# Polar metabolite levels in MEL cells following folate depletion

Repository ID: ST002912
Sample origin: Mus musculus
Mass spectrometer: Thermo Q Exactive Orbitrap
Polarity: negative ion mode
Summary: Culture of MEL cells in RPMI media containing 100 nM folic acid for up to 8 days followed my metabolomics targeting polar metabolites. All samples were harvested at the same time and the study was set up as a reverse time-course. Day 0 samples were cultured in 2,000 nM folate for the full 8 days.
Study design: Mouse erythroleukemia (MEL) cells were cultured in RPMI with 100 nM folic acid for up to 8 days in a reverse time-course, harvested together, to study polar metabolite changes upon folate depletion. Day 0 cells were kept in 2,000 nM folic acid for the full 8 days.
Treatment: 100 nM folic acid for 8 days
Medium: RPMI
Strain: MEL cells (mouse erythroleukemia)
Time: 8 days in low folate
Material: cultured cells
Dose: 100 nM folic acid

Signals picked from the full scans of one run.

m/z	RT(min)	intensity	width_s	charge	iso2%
166.055	0.11	8.7e5	28	-	-
122.968	0.30	5.8e5	24	-	-
94.981	0.55	9.1e6	12	-	-
122.968	0.60	5.5e5	153	-	-
94.981	0.72	9.3e6	12	-	-
172.958	0.80	9.1e5	7	-	-
166.055	0.82	9.1e5	12	-	-
172.958	0.95	1.2e6	7	-	-
232.925	0.95	6.1e5	7	-	-
94.981	1.17	9.5e6	13	-	-
865.510	1.59	2.2e6	7	1	-
819.525	1.59	1.2e6	7	1	28
867.524	1.59	1.1e6	7	1	18
834.534	1.59	6.1e5	10	1	-
885.557	1.62	2.4e6	13	1	27
883.542	1.62	1.8e6	10	1	-
747.523	1.62	1.5e6	10	1	18
808.520	1.62	8.2e5	10	1	-
462.258	1.62	7.3e5	10	2	-
782.505	1.62	6.7e5	10	1	-
810.537	1.62	6.0e5	11	1	27
762.515	1.64	5.6e5	13	1	-
764.532	1.66	1.3e6	16	1	60
846.595	1.66	1.1e6	19	1	19
738.515	1.66	7.9e5	14	1	25
365.344	1.66	7.4e5	11	1	-
844.579	1.66	5.7e5	13	1	-
283.265	1.69	6.7e6	13	1	2
820.577	1.69	2.4e6	19	1	13
792.546	1.69	1.8e6	14	1	21
818.562	1.69	1.3e6	14	1	-
94.981	1.71	9.8e6	32	-	-
281.249	1.71	1.8e6	16	1	-
255.234	1.74	1.3e7	13	1	1
298.944	1.74	1.1e7	7	1	4
265.148	1.74	7.5e6	11	1	5
297.154	1.74	8.1e5	11	1	-
374.246	1.76	8.8e6	13	1	3
315.291	1.76	7.0e5	14	1	-
205.160	1.81	1.7e6	14	1	-
239.060	1.81	1.4e6	13	-	-
251.097	1.81	8.6e5	9	1	-
277.145	1.81	6.9e5	10	1	-
293.177	1.83	4.9e6	13	1	2
297.148	1.83	8.0e5	7	1	6
199.171	1.86	6.4e5	12	1	-
94.981	1.88	1.1e7	30	-	-
269.140	1.88	1.2e6	9	1	-
582.344	1.88	6.3e5	19	1	-
185.155	1.93	1.0e6	10	1	-
157.124	1.95	8.1e6	9	1	-
556.329	1.95	1.2e6	19	1	6
498.291	1.95	7.4e5	13	1	-
165.041	1.98	7.4e6	9	1	6
166.041	1.98	7.4e5	9	-	-
171.140	2.00	2.1e7	10	1	-
228.197	2.00	6.5e5	12	1	-
143.108	2.05	6.8e6	12	1	-
242.177	2.07	4.1e6	7	1	-
448.309	2.07	9.5e5	12	1	4
195.103	2.10	8.7e5	10	1	-
151.113	2.12	7.6e5	7	1	-
129.092	2.14	5.2e6	6	1	-
179.036	2.14	1.1e6	9	1	-
231.124	2.17	1.2e6	7	-	-
187.008	2.19	1.9e6	9	1	5
237.125	2.19	1.5e6	10	1	-
241.085	2.19	1.3e6	6	-	-
254.698	2.19	8.7e5	7	-	-
166.055	2.19	8.1e5	42	-	-
157.087	2.19	7.7e5	6	-	-
135.046	2.19	6.4e5	16	1	-
115.077	2.22	6.5e6	6	-	-
129.056	2.22	3.6e6	20	-	-
185.028	2.22	2.4e6	12	1	4
309.102	2.22	8.8e5	9	1	-
166.055	2.41	9.3e5	13	-	-
112.986	2.44	7.6e5	12	-	-
213.964	2.46	6.4e5	12	1	8
171.013	2.58	6.2e5	15	1	-
91.022	2.66	3.1e6	13	1	4
166.055	2.73	9.9e5	19	-	-
76.970	2.73	6.2e5	106	-	-
371.061	2.75	7.3e5	18	1	3
144.031	2.83	1.9e6	19	1	-
172.958	2.83	1.3e6	10	-	-
166.055	2.83	1.0e6	15	-	-
204.052	2.83	6.9e5	22	1	-
232.925	2.83	5.7e5	6	-	-
84.009	2.83	5.6e5	22	-	-
101.061	2.88	7.3e5	28	1	-
95.980	2.90	6.0e5	106	-	-
121.041	3.05	1.2e6	12	1	2
98.949	3.10	1.1e6	10	-	-
166.055	3.10	9.9e5	7	-	-
116.960	3.10	5.5e5	54	-	-
121.030	3.12	8.5e6	15	1	1
353.050	3.22	7.7e6	18	1	4
166.055	3.22	1.0e6	12	-	-
122.968	3.22	5.7e5	12	-	-
95.980	3.36	5.9e5	19	-	-
166.055	3.46	1.0e6	12	-	-
124.992	3.51	1.0e6	13	-	-
172.958	3.54	1.4e6	18	-	-
232.925	3.54	7.1e5	13	-	-
87.045	3.54	6.3e5	23	1	-
227.068	3.61	5.5e5	16	1	-
111.020	3.63	3.8e6	18	1	-
95.980	3.63	6.1e5	10	-	-
168.067	3.71	1.8e6	15	1	-
94.981	3.83	1.2e7	20	-	-
162.078	3.88	1.4e6	16	1	-
122.968	3.90	6.1e5	37	-	-
95.980	3.95	6.1e5	7	-	-
116.960	4.02	5.7e5	94	-	-
95.980	4.12	6.5e5	18	-	-
75.009	4.29	7.9e5	10	-	-
94.981	4.34	1.2e7	10	-	-
178.051	4.34	3.5e6	28	-	-
111.009	4.34	1.2e6	75	-	-
76.970	4.34	6.6e5	159	-	-
75.009	4.36	9.6e5	13	-	-
103.004	4.36	7.6e5	20	-	-
95.980	4.36	6.8e5	17	-	-
117.020	4.39	7.6e5	15	-	-
132.013	4.41	8.8e5	9	1	-
87.009	4.44	8.9e5	22	-	-
132.013	4.49	8.4e5	19	1	5
94.981	4.53	1.2e7	32	-	-
243.081	4.53	6.4e5	35	1	-
218.104	4.56	7.7e6	44	1	-
172.958	4.56	1.7e6	4	-	-
232.925	4.56	8.9e5	4	-	-
111.009	4.58	1.2e6	19	-	-
73.030	4.58	5.9e5	32	-	-
379.017	4.66	1.5e6	20	-	-
115.071	4.66	1.1e6	13	1	-
89.025	4.68	2.9e6	22	-	-
189.005	4.68	2.2e6	25	-	-
129.020	4.73	7.8e6	80	-	-
161.010	4.73	1.0e6	29	-	-
221.031	4.73	8.2e5	32	-	-
117.020	4.75	2.9e6	29	1	-
111.009	4.75	1.2e6	9	-	-
170.092	4.87	8.4e5	17	1	4
164.072	4.90	1.3e7	17	1	-
94.981	4.90	1.2e7	9	-	-
174.099	4.90	1.0e7	19	-	-
173.096	4.90	7.9e5	19	-	-
95.980	4.90	6.7e5	20	-	-
148.062	4.97	1.5e6	26	1	-
94.981	5.06	1.2e7	7	-	-
122.968	5.06	5.7e5	28	-	-
172.958	5.09	1.5e6	9	-	-
166.055	5.09	1.2e6	55	-	-
232.925	5.09	5.6e5	7	-	-
94.981	5.14	1.1e7	6	-	-
89.025	5.23	1.6e6	16	-	-
82.954	5.31	5.6e5	28	-	-
100.986	5.38	1.8e6	55	-	-
95.980	5.45	6.0e5	12	-	-
89.025	5.48	7.1e6	6	-	-
294.994	5.50	8.7e5	85	-	-
144.031	5.50	6.3e5	85	-	-
99.009	5.50	5.6e5	94	-	-
130.088	5.55	4.1e7	22	1	-
89.025	5.55	9.4e6	7	-	-
166.055	5.55	1.2e6	61	-	-
137.105	5.57	7.9e6	20	1	1
85.030	5.60	7.8e5	122	-	-
89.025	5.67	1.1e7	7	1	1
128.036	5.67	7.8e5	46	-	-
111.009	5.72	1.6e6	55	-	-
89.025	5.74	1.1e7	30	-	-
85.030	5.79	7.7e5	14	-	-
155.002	5.86	8.6e5	14	-	-
111.009	5.89	1.5e6	7	-	-
208.986	5.89	5.9e5	194	-	-
160.062	5.91	5.8e5	55	-	-
131.091	6.03	1.9e6	16	-	-
128.036	6.05	1.7e6	30	1	4
100.986	6.08	1.2e6	6	-	-
85.030	6.08	1.1e6	14	-	-
145.015	6.08	7.8e5	17	-	-
131.091	6.10	1.6e6	10	-	-
111.009	6.12	3.0e6	24	-	-
130.023	6.15	1.0e6	52	-	-
100.986	6.15	9.9e5	51	-	-
85.030	6.17	1.5e6	6	-	-
142.999	6.24	2.4e6	10	-	-
102.020	6.24	1.1e6	10	-	-
112.988	6.29	2.9e6	12	1	-
129.020	6.32	2.9e7	42	-	-
226.997	6.32	5.9e6	42	1	31
111.009	6.32	4.9e6	33	-	-
85.030	6.32	2.2e6	13	-	-
145.015	6.32	1.8e6	20	-	-
83.014	6.32	6.5e5	36	1	-
191.020	6.34	2.0e7	45	1	2
233.031	6.34	1.0e7	73	1	2
190.036	6.34	5.7e6	36	1	1
347.027	6.34	4.8e6	33	1	3
189.005	6.34	1.8e6	35	-	-
102.020	6.34	1.4e6	12	-	-
384.052	6.34	6.2e5	32	1	-
391.034	6.36	3.7e6	23	1	-
112.988	6.36	3.2e6	7	1	-
289.038	6.36	2.8e6	24	1	-
142.999	6.36	2.8e6	42	1	-
390.037	6.36	1.0e6	22	-	-
364.053	6.36	8.6e5	33	-	-
288.042	6.36	6.7e5	22	-	-
409.044	6.36	6.4e5	20	1	-
89.025	6.39	1.0e7	17	-	-
99.009	6.39	3.3e6	39	-	-
94.981	6.39	2.2e6	6	-	-
203.083	6.39	1.8e6	22	1	-
365.038	6.39	1.6e6	32	1	5
154.058	6.39	1.5e6	23	-	-
187.042	6.39	1.2e6	43	1	5
381.032	6.39	1.0e6	32	1	-
165.041	6.39	5.7e5	35	-	-
173.010	6.41	9.3e6	40	1	1
147.030	6.41	6.6e6	36	-	-
383.048	6.41	4.4e6	32	-	-
148.044	6.41	2.2e6	23	1	-
130.023	6.41	1.6e6	35	-	-
87.009	6.41	7.5e5	32	1	-
101.025	6.41	6.7e5	59	1	-
85.030	6.44	1.9e6	26	1	-
163.025	6.44	6.9e5	52	1	-
145.015	6.46	1.4e6	12	1	-
128.036	6.48	1.6e6	20	-	-
89.025	6.51	9.6e6	20	-	-
94.981	6.63	1.8e6	12	-	-
141.018	6.68	7.1e5	13	-	-
222.099	6.70	1.3e6	16	1	-
94.981	6.85	1.3e6	7	-	-
89.025	6.87	2.7e6	10	-	-
141.017	6.90	1.2e6	19	-	-
155.002	6.94	1.3e6	69	-	-
119.035	6.94	9.3e5	7	-	-
177.041	6.99	1.1e6	90	-	-
116.072	7.10	7.3e5	8	-	-
141.017	7.13	1.6e6	23	1	-
119.035	7.13	9.9e5	12	-	-
320.063	7.17	2.3e6	12	1	-
302.053	7.17	1.3e6	12	1	-
155.002	7.17	1.2e6	21	-	-
128.036	7.21	3.2e7	9	1	1
146.046	7.21	2.3e6	11	1	1
254.016	7.25	1.7e7	59	1	-
236.005	7.25	3.9e6	49	1	2
350.111	7.25	3.2e6	9	1	3
260.078	7.25	8.7e5	9	1	-
102.020	7.25	7.9e5	51	-	-
203.020	7.25	7.9e5	9	-	-
309.074	7.25	6.9e5	11	-	-
253.032	7.25	5.9e5	35	-	-
137.036	7.25	5.6e5	11	-	-
116.072	7.29	5.8e6	11	1	-
122.086	7.29	2.8e6	14	-	-
87.009	7.29	7.0e5	9	-	-
94.981	7.33	4.8e6	9	-	-
100.986	7.33	1.1e6	11	-	-
111.009	7.36	2.1e6	28	-	-
173.057	7.36	9.3e5	11	-	-
187.098	7.36	5.5e5	16	1	-
128.036	7.40	1.8e6	9	-	-
114.056	7.44	2.1e7	16	1	1
120.070	7.44	1.6e6	16	-	-
391.034	7.44	1.3e6	25	1	4
130.023	7.44	1.1e6	25	-	-
191.020	7.48	2.2e7	71	1	1
85.030	7.48	1.0e6	25	1	-
192.088	7.52	7.3e5	16	1	-
111.009	7.55	2.1e6	11	-	-
89.025	7.63	1.1e6	21	-	-
180.067	7.67	1.0e7	16	1	1
94.981	7.67	7.6e6	21	-	-
190.094	7.67	4.3e6	16	-	-
347.027	7.67	1.9e6	30	1	4
159.030	7.67	9.1e5	14	1	-
120.067	7.71	2.1e6	16	1	-
192.052	7.71	8.5e5	16	-	-
365.038	7.74	8.5e5	64	1	4
383.048	7.78	3.3e6	78	1	-
111.009	7.78	2.3e6	21	-	-
105.020	7.78	1.9e6	14	1	-
166.055	7.78	8.4e5	76	-	-
100.986	7.90	1.4e6	25	-	-
87.009	7.90	9.1e5	9	-	-
130.015	7.90	8.9e5	44	-	-
254.698	7.94	1.1e6	16	3	-
808.125	7.94	7.2e5	16	1	9
403.557	7.97	1.7e6	16	2	-
401.059	8.05	5.8e5	78	-	-
94.981	8.09	7.7e6	14	-	-
145.015	8.21	1.1e6	12	-	-
130.015	8.21	1.1e6	30	1	-
165.020	8.21	5.5e5	78	-	-
94.981	8.28	7.6e6	9	-	-
287.053	8.28	3.8e6	16	1	2
87.009	8.28	8.7e5	9	-	-
111.020	8.28	6.3e5	16	-	-
381.033	8.32	7.2e5	60	-	-
172.958	8.36	5.9e5	71	-	-
111.009	8.40	2.4e6	23	-	-
403.030	8.40	5.8e5	14	1	-
178.073	8.40	5.5e5	16	-	-
245.044	8.44	7.7e6	14	1	2
211.002	8.44	4.7e6	12	1	-
357.069	8.44	5.6e5	12	1	-
165.041	8.47	1.1e7	14	1	1
279.054	8.47	7.2e6	12	1	-
163.025	8.47	2.6e6	21	-	-
335.044	8.47	2.6e6	14	1	-
309.064	8.47	2.1e6	9	-	-
278.057	8.47	1.8e6	12	-	-
98.967	8.47	1.7e6	7	-	-
334.047	8.47	6.7e5	14	-	-
307.049	8.47	6.7e5	12	-	-
353.054	8.47	5.7e5	12	-	-
135.030	8.51	4.1e7	14	1	1
327.058	8.51	4.2e6	14	1	4
252.055	8.51	2.0e6	18	-	-
96.970	8.55	2.1e7	9	-	-
270.946	8.55	1.2e6	11	-	-
272.944	8.55	1.1e6	11	-	-
197.808	8.55	6.9e5	14	-	-
173.010	8.59	1.9e7	43	1	-
128.036	8.59	1.4e6	11	-	-
134.865	8.59	5.8e5	48	-	-
111.009	8.63	4.2e6	16	1	-
245.007	8.63	1.3e6	25	-	-
226.988	8.63	8.7e5	25	-	-
330.920	8.63	5.6e5	11	1	52
94.925	8.67	1.5e6	20	-	-
105.020	8.67	1.4e6	9	-	-
294.994	8.67	7.1e5	14	-	-
319.007	8.70	5.7e5	14	-	-
145.015	8.74	6.7e7	16	1	1
115.004	8.74	1.5e6	18	-	-
214.997	8.74	1.5e6	16	-	-
208.935	8.74	1.4e6	14	-	-
180.991	8.74	1.4e6	16	-	-
161.010	8.74	1.2e6	29	-	-
326.066	8.74	1.1e6	14	-	-
290.089	8.74	9.3e5	11	-	-
144.007	8.74	9.0e5	14	-	-
244.023	8.78	3.3e6	18	1	33
87.009	8.78	2.2e6	18	-	-
215.033	8.82	7.8e7	14	1	34
142.999	8.82	1.5e7	25	1	1
128.036	8.82	7.0e6	11	1	-
206.031	8.82	2.1e6	41	1	-
174.041	8.82	2.0e6	16	1	-
308.100	8.82	1.5e6	11	1	-
130.015	8.82	1.2e6	48	-	-
72.943	8.82	8.2e5	14	-	-
226.997	8.85	1.7e8	27	1	33
96.970	8.85	2.9e7	20	-	-
208.986	8.85	2.0e7	29	1	34
98.967	8.85	1.2e7	20	1	-
118.051	8.85	1.1e7	14	1	-
226.013	8.85	8.9e6	25	1	32
99.009	8.85	6.5e6	27	1	-
154.063	8.85	6.1e6	18	1	-
111.009	8.85	4.8e6	11	-	-
163.074	8.85	3.1e6	18	-	-
112.988	8.85	3.0e6	27	1	-
105.019	8.85	2.4e6	14	-	-
117.020	8.85	1.8e6	52	-	-
85.030	8.85	1.7e6	48	-	-
123.062	8.85	1.3e6	14	-	-
88.004	8.85	7.8e5	25	-	-
292.073	8.89	4.7e7	14	1	34
242.080	8.89	1.6e7	14	1	-
101.025	8.89	1.1e6	30	-	-
132.868	8.89	1.0e6	45	-	-
378.099	8.89	1.0e6	14	1	-
367.106	8.89	9.2e5	25	1	-
166.028	8.89	8.5e5	11	-	-
350.032	8.89	6.6e5	14	-	-
439.150	8.89	5.5e5	18	-	-
89.025	8.93	2.6e6	32	-	-
549.176	8.93	1.6e6	11	1	33
197.808	8.93	8.3e5	11	-	-
195.811	8.93	6.3e5	9	-	-
318.097	8.97	3.7e7	11	1	2
171.007	8.97	2.4e7	11	1	-
256.096	8.97	4.1e6	11	1	-
197.023	8.97	3.7e6	11	1	-
428.111	8.97	1.2e6	11	-	-
113.025	8.97	1.1e6	9	-	-
382.552	8.97	1.1e6	16	-	-
226.049	8.97	7.9e5	11	-	-
130.051	9.00	2.6e7	11	1	1
88.041	9.00	4.9e6	9	-	-
316.118	9.00	8.2e5	14	1	-
